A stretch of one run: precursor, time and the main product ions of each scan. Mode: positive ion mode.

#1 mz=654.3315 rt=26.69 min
283.2633=704
486.5466=422
501.5669=532
542.5879=1628
546.5905=704
580.7105=428
595.6836=503
596.5782=2334
597.6841=395
598.3495=488
619.3499=345
636.7687=3379
637.4462=9999

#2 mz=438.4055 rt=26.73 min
252.3010=428
353.3097=4887
378.3973=666
380.3887=9999
382.3626=356
393.4377=478
402.3338=759
406.4291=375
408.3945=316
410.4258=334
420.3416=4936
421.4267=3418

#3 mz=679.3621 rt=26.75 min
133.0856=446
184.0726=9999
185.0762=1028
301.2113=320
309.2761=408

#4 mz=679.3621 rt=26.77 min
184.0502=6661
185.0344=862
292.3110=533
309.3325=2559
352.3335=666
409.3178=628
422.7138=487
423.4432=920
491.5368=667
505.5981=801
514.4276=635
547.6307=483
549.5993=946
585.4396=506
589.0598=636
591.5979=848
594.1404=698
603.2415=649
605.5348=812
606.8338=890
619.6132=1480
620.8160=1360
621.5033=4002
622.5870=901
623.5773=1993
629.7118=636
635.0822=831
643.6115=878
644.5481=821
647.6974=1442
653.0633=517
660.6310=2973
661.5961=9999
662.5894=8066
669.7427=493
670.8168=535

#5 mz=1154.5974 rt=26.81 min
249.1523=1368
445.4609=1091
492.1889=3861
511.1723=1090
739.5713=2503
766.5432=1076
806.8059=1884
842.7168=1416
856.8683=2375
876.7576=9999
877.9263=1369
892.8921=1627
902.0042=1861
920.2042=1519
930.9917=2232
949.1194=1395
953.5614=1097
977.5923=2675
982.0754=1004
1005.0586=1169
1016.8918=1599
1022.8557=1549
1050.7186=1297
1052.7974=2182
1067.1584=1355
1067.8604=4761
1069.1512=1892
1072.4403=1369
1074.0900=2066
1096.5266=2557
1110.7991=1536
1118.6665=1553
1123.0077=1233
1124.1780=2327
1136.8555=7827
1137.8414=8511

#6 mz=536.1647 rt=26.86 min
147.0652=345
149.0446=5336
167.0552=1594
221.0838=1025
223.0631=929
225.0425=413
239.0942=646
281.0506=5873
299.0612=9999
326.9647=521
341.0172=828
344.9755=2420
359.0279=1477
415.0358=3803

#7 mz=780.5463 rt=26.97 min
171.1188=3305
227.2420=9999
309.3514=406
431.3691=487
487.4830=388
721.7573=1316
762.0634=317
763.5193=6718

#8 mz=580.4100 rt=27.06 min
496.4049=9999
524.4410=2131
525.2719=1235
562.4872=384

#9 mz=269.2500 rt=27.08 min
157.0755=477
171.1544=678
185.1946=778
199.2184=395
209.1817=310
213.1671=504
233.2028=3117
251.2097=9999
251.8583=386

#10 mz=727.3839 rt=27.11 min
518.7163=425
628.7231=619
643.4720=566
667.5135=1532
668.6467=1096
669.4816=9999
708.7501=360
709.6377=950
710.6169=457

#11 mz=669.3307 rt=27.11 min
147.1165=310
181.0254=5053
189.0300=366
227.0461=478
245.0928=1262
283.1083=1105
301.1554=1332
313.1188=3081
369.1815=9999
501.1420=816
557.2044=3847
613.2669=3879
669.3279=647

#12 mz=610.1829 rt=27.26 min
149.0443=1597
167.0547=484
221.0834=2619
239.0940=1579
266.9981=338
281.0503=1114
283.2625=433
285.0088=2707
299.0608=2181
344.9752=491
355.0685=9999
400.9834=1121
415.0351=1087
418.9940=758

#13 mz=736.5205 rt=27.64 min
171.1163=3520
227.1898=9457
487.4700=576
654.5817=346
700.5200=307
719.5332=9999

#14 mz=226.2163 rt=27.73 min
123.1240=472
136.0511=412
156.1832=566
166.0562=3335
167.1350=9999
168.1520=666
180.2122=399
184.1530=961
191.1866=563
208.1984=6464
209.1442=4338

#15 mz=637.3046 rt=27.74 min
309.2781=303
337.0227=668
393.0852=1534
469.1156=366
525.1783=3708
581.2403=9999
637.3011=1373

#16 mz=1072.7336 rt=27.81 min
111.0438=325
133.0854=314
171.1371=1369
199.1684=9999
227.1995=9843
255.2309=1337
337.3096=501

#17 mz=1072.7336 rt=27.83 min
227.1529=8837
255.2731=3278
269.2576=380
271.2896=404
331.2620=1493
337.3862=2888
359.3627=458
375.2866=443
393.3029=1224
409.3918=447
459.8250=668
531.3188=411
534.9329=427
573.4316=537
601.8409=593
664.8893=529
697.5768=545
717.2959=528
729.7283=433
732.0370=566
760.6410=475
767.6783=643
788.5011=390
811.7111=594
829.7241=749
845.6116=621
857.9122=720
902.3112=612
918.6565=1160
920.9175=453
969.8193=666
1023.8522=570
1043.6726=589
1053.7720=950
1054.6877=2729
1055.8787=9999

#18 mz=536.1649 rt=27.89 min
147.0652=319
149.0443=5292
167.0549=1488
221.0834=1022
223.0627=1086
225.0417=370
239.0940=748
281.0502=6240
299.0608=9999
326.9643=483
341.0168=843
344.9750=2074
359.0274=1687
415.0352=4782
503.1049=304

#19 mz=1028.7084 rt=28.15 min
227.1260=9999
255.2943=466
283.3171=351
287.1427=322
331.2762=624
337.3658=796
359.3919=546
469.3470=382
487.5359=406
503.4542=536
1011.0663=1422
1011.7997=5859

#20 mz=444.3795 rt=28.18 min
208.2278=383
223.2159=513
224.2161=398
234.2449=408
265.2402=405
270.1615=337
292.0887=308
308.2338=305
312.2705=340
313.3510=316
315.1820=465
318.3033=659
332.3177=407
345.3291=766
356.2515=446
358.3300=363
359.2866=966
363.3192=397
369.3902=368
370.3087=1163
372.4395=305
381.3686=420
384.1649=1304
388.3757=786
399.2073=875
400.3622=820
402.3905=380
408.3573=565
409.2614=623
415.4392=366
416.4176=385
421.7524=529
426.3547=7157
427.3935=9999
428.3523=434
429.2719=389

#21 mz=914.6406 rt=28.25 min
311.3009=3899
897.1238=1213
897.7623=9999

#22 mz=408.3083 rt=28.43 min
220.2534=1793
221.2148=9760
222.1836=2096
248.2232=662
249.1961=3549
250.2352=9999
250.8432=689
266.2232=7841
267.1206=829
294.2143=1025
334.3184=831
362.3743=7948
363.2946=597
389.4589=871
390.4241=1863
391.3305=596
406.3576=4301

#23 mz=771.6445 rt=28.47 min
372.2226=1347
441.3761=1119
450.5128=1014
501.5386=1471
513.4253=1015
516.2202=1016
519.5695=1479
523.2866=1015
534.4635=955
556.3124=980
575.5379=960
589.4731=951
596.3724=1597
609.3242=1148
630.8590=2686
659.6483=1740
673.5715=3454
674.5945=1017
678.9861=1202
685.5413=2132
692.7306=999
695.7698=951
697.5924=1305
699.5364=1322
708.6144=1450
711.6760=1339
712.5243=3323
713.6108=1226
725.5620=1587
735.6815=2108
736.6769=1218
739.6812=1191
741.1355=1163
750.6039=1156
753.5166=9999
754.4132=6133

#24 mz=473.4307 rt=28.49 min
173.1500=608
209.1717=470
233.2117=452
239.2538=477
244.2758=664
269.2806=454
307.2330=1182
319.3464=422
341.2748=448
343.2827=640
347.3090=1055
351.3415=528
356.3976=945
361.3863=627
371.4478=625
374.3878=448
385.2979=1081
388.2041=602
389.3757=421
393.4863=419
399.3039=745
400.2291=467
413.3531=1122
414.2088=462
415.4712=1429
416.3346=479
417.3930=6880
418.2813=618
427.3398=939
429.4700=523
431.4271=688
437.4741=1769
438.4113=660
445.4456=526
455.3824=9999
456.4062=5218

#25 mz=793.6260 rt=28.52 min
184.1306=752
371.3318=636
427.3128=826
444.3482=822
479.3973=1110
491.5508=1039
507.4503=816
509.4394=1096
549.6936=1340
565.4586=642
575.6921=639
606.7378=2430
608.7708=5207
610.3913=643
632.0264=868
635.5874=707
652.8328=1540
673.5122=840
675.7531=990
686.3962=823
692.6752=995
695.6584=1117
706.5448=1064
708.5309=1473
719.5223=1034
721.9017=1776
733.7084=3717
735.6571=2145
749.8259=965
754.5199=657
758.5698=661
760.8984=881
775.8448=9999
776.8672=1406
778.8824=1101
784.1118=870

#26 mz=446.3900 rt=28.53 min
95.0856=312
109.1012=456
149.0590=547
297.2766=399
328.2342=352
345.2380=3186
346.2418=9999
390.2291=313
416.3196=1488
428.3179=1075

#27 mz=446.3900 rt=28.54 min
244.3049=547
245.2118=467
297.3024=370
319.2632=308
341.2271=343
345.3227=1333
346.2974=2151
373.3863=316
383.3288=588
386.1931=460
388.3144=463
390.3916=679
404.7049=344
411.1776=1094
416.3802=360
418.3938=340
428.4910=4650
429.3909=3012
430.0951=9999
430.8132=510
438.0373=2575
446.3865=7812

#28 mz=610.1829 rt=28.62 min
149.0445=1603
167.0550=478
221.0836=2556
239.0941=1539
266.9983=360
281.0505=1222
285.0089=2773
299.0610=2032
344.9752=414
355.0689=9999
400.9836=989
415.0354=1074
418.9940=775

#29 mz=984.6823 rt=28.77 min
199.1162=1972
227.1490=9999
243.2200=301
331.2356=539
359.2677=838
459.4037=377
503.3362=368
531.5151=519
966.3252=343
967.6747=5268
968.8041=356

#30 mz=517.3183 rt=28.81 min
149.0607=317
163.1902=320
223.0715=398
251.1282=385
311.3184=4602
312.2966=321
321.2534=390
355.2981=463
377.2070=2604
391.2024=1883
395.3591=396
401.3586=438
403.4642=493
405.3361=1111
415.4893=478
417.2723=489
427.1803=913
428.6932=419
429.4191=1075
443.3988=1233
453.8914=368
456.8325=582
457.4611=1608
459.4858=1571
461.3879=885
467.5477=446
471.3858=1227
473.5035=395
476.5125=414
481.4381=665
485.5667=1112
487.2921=725
499.3918=9999
500.5164=1544
508.0577=487
509.0012=914

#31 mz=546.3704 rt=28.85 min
104.1067=6205
104.9167=348
121.0643=1395
133.0856=2732
135.0796=467
146.9810=1044
165.0897=1108
168.0098=352
205.0812=403
210.1844=3493
227.2121=1111
228.1958=995
247.2054=1072
281.2477=690
291.2308=1616
310.2625=414
403.1978=1048
487.2782=9999
511.4438=984
520.2360=417
528.4805=976

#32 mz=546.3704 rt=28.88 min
459.4538=664
461.5067=374
486.4358=346
487.4116=2241
488.4280=618
509.8741=351
511.5633=1250
514.5253=337
528.4284=5034
529.3879=9999
530.2278=302

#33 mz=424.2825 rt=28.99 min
123.0681=301
140.0920=317
237.1176=5126
265.0894=679
266.1742=1357
282.1928=551
336.2260=342
350.2978=316
354.2361=338
362.2313=447
363.3081=309
364.4480=895
365.2536=302
368.3905=449
378.3731=1517
381.2590=392
388.4312=801
392.4110=301
396.4533=482
397.4253=321
405.4735=489
406.3998=9999
407.3747=3593
408.0846=325
422.3626=1012

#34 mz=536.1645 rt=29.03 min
149.0444=5107
167.0548=1450
221.0834=1112
223.0629=1086
225.0423=380
239.0939=699
281.0503=6064
299.0609=9999
326.9646=567
341.0168=904
344.9750=2120
359.0274=1643
415.0352=4765

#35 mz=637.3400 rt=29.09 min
133.0856=942
165.0306=2003
229.0979=345
241.0615=879
297.1242=1510
337.0224=347
353.1865=9999
393.0852=643
525.1555=680
525.2219=2298
581.2040=904
581.2834=7118
637.3414=5849

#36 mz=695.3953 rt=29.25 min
594.5436=1549
635.5732=506
636.8494=491
637.4573=9999
638.4642=381
676.8931=366
677.6067=1188
678.5892=450

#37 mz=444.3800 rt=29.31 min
106.8932=2762
153.8320=2518
160.0737=3130
225.7734=3128
232.1940=2536
235.0714=2620
307.2621=8309
311.2912=4274
318.2031=9999
325.3286=5130
384.2148=4946
426.3412=4026
427.2863=2845

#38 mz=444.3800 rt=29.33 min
276.1121=352
290.2726=302
307.3405=585
318.2146=3523
321.2722=375
324.6526=405
328.2920=328
346.3771=483
359.1007=740
360.0411=363
370.2235=455
371.3286=1102
374.3189=305
384.3798=2807
385.3457=604
386.4068=1250
387.2677=770
388.3445=1903
399.3212=549
400.3160=434
402.3401=525
408.3594=825
409.3495=1432
412.4153=366
415.3733=668
426.4223=9257
427.3572=9999
429.1805=433

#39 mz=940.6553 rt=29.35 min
199.1462=3593
227.1841=9999
331.3699=363
359.2948=308
459.3733=355
487.4822=488
503.3979=412
531.4869=387
566.2471=1271
856.7324=379
922.5392=408
923.7299=4023

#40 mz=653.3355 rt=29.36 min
171.1375=1422
172.1409=309
199.1684=98
227.1999=1205
228.2034=423
255.0775=85
281.1300=59
311.1403=104
337.1923=91
353.1867=87
367.2022=298
385.2119=79
447.1684=200
510.3665=65
541.2087=58
594.4247=57
597.2725=1094
621.3103=65
653.3346=9999

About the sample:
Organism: Homo sapiens
MS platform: LTQ Orbitrap Velos
Sample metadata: method: lipidomics LC-MS/MS, HSST3 column, positive mode; material: primary lung fibroblasts; treatment: icMERS-CoV infection; time: 12 h
Dataset: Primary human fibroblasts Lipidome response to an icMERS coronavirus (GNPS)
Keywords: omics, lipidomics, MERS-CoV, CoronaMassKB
